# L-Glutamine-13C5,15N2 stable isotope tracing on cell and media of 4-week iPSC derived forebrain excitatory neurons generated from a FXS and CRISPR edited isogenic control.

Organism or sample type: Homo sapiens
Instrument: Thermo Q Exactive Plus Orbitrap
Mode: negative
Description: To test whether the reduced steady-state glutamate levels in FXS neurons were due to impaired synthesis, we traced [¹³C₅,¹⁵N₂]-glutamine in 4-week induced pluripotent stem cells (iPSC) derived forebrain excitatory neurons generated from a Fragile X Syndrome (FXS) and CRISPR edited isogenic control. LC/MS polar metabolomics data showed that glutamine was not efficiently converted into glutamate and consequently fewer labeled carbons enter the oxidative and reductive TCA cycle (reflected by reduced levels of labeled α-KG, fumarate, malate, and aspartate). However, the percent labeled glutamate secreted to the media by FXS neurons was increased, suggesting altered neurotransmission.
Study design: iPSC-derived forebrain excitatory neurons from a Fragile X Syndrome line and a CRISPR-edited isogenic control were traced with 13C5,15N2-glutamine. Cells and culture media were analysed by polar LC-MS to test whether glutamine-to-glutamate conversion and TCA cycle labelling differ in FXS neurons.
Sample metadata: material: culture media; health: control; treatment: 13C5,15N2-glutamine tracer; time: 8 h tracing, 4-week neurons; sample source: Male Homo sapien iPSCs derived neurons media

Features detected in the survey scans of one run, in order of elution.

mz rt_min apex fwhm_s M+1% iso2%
162.041 14.47 2.1e5 10 - -
224.069 14.47 1.4e5 4 - -
193.072 14.50 1.2e6 22 - -
112.039 14.50 1.0e6 43 - -
127.050 14.50 9.9e5 22 - -
137.046 14.50 9.4e5 22 - -
98.035 14.50 9.3e5 22 - -
154.061 14.50 8.8e5 22 - -
104.024 14.50 8.6e5 20 - -
75.007 14.50 8.1e5 177 - -
165.077 14.50 8.0e5 23 - -
100.039 14.50 7.3e5 52 - -
115.014 14.50 7.1e5 20 - -
79.029 14.50 6.5e5 19 - -
84.019 14.50 6.5e5 10 - -
97.003 14.50 6.5e5 20 - -
100.003 14.50 6.4e5 22 - -
123.030 14.50 6.2e5 37 - -
182.056 14.50 6.0e5 22 - -
94.040 14.50 6.0e5 20 - -
119.035 14.50 5.4e5 22 - -
167.057 14.50 5.1e5 20 - -
181.072 14.50 4.8e5 22 - -
72.992 14.50 4.6e5 12 - -
116.034 14.50 4.3e5 19 - -
164.057 14.50 4.3e5 23 - -
139.014 14.50 4.3e5 22 - -
141.066 14.50 4.1e5 43 - -
168.077 14.50 3.9e5 22 - -
186.041 14.50 3.8e5 23 - -
129.029 14.50 3.7e5 19 - -
112.003 14.50 3.4e5 22 - -
156.041 14.50 3.3e5 22 - -
96.044 14.50 3.1e5 45 - -
85.003 14.50 3.1e5 9 - -
85.039 14.50 2.9e5 9 - -
166.025 14.50 2.9e5 7 - -
222.078 14.50 2.9e5 6 - -
154.025 14.50 2.8e5 22 - -
139.061 14.50 2.8e5 23 - -
192.088 14.50 2.8e5 42 - -
195.052 14.50 2.7e5 23 - -
178.081 14.50 2.7e5 10 - -
223.083 14.50 2.6e5 6 - -
148.070 14.50 2.5e5 12 - -
142.061 14.50 2.5e5 6 - -
195.088 14.50 2.4e5 7 - -
77.013 14.50 2.4e5 6 - -
96.032 14.50 2.3e5 6 - -
143.045 14.50 2.3e5 9 - -
122.043 14.50 2.3e5 12 - -
256.121 14.50 2.2e5 13 - -
119.048 14.50 2.2e5 20 - -
298.106 14.50 2.1e5 6 - -
153.041 14.50 2.1e5 6 - -
162.049 14.50 2.1e5 12 - -
102.018 14.50 2.0e5 10 - -
112.014 14.50 1.8e5 9 - -
233.079 14.50 1.7e5 4 - -
191.019 14.64 1.9e5 78 - -
117.020 14.69 1.7e5 9 - -
134.071 14.69 1.6e5 13 - -
74.992 14.79 2.0e5 19 - -
121.028 14.81 4.8e5 32 7 -
133.013 14.84 1.8e5 86 - -
166.053 14.93 4.5e5 272 - -
232.925 14.96 1.6e5 87 - -
91.029 15.00 8.1e5 13 - -
131.035 15.00 4.2e5 7 - -
83.024 15.10 1.0e6 20 - -
131.035 15.10 4.8e5 6 - -
173.957 15.10 1.5e5 84 - -
74.992 15.15 1.9e5 25 - -
136.051 15.27 3.7e5 17 - -
131.035 15.27 2.5e5 4 - -
78.958 15.30 3.0e5 70 - -
131.035 15.37 4.1e5 7 - -
101.023 15.42 5.7e5 31 7 -
128.932 15.44 1.5e5 90 - -
90.970 15.47 2.4e5 119 - -
83.024 15.63 1.1e6 20 - -
131.035 15.63 5.5e5 6 - -
136.051 15.63 5.4e5 13 - -
93.008 15.63 2.5e5 12 - -
172.062 15.63 1.8e5 12 - -
154.946 15.66 3.5e5 32 - -
131.035 15.71 3.2e5 6 - -
180.957 15.71 1.8e5 109 - -
173.046 15.97 1.1e6 22 - -
116.024 15.97 1.1e6 10 - -
177.077 15.97 1.1e6 20 - -
150.030 15.97 9.9e5 19 - -
117.020 15.97 8.7e5 10 - -
123.019 15.97 8.6e5 19 - -
214.073 15.97 8.0e5 10 - -
178.061 15.97 7.8e5 20 - -
120.019 15.97 7.2e5 10 - -
158.046 15.97 7.0e5 20 - -
205.073 15.97 6.4e5 10 - -
193.072 15.97 6.2e5 19 - -
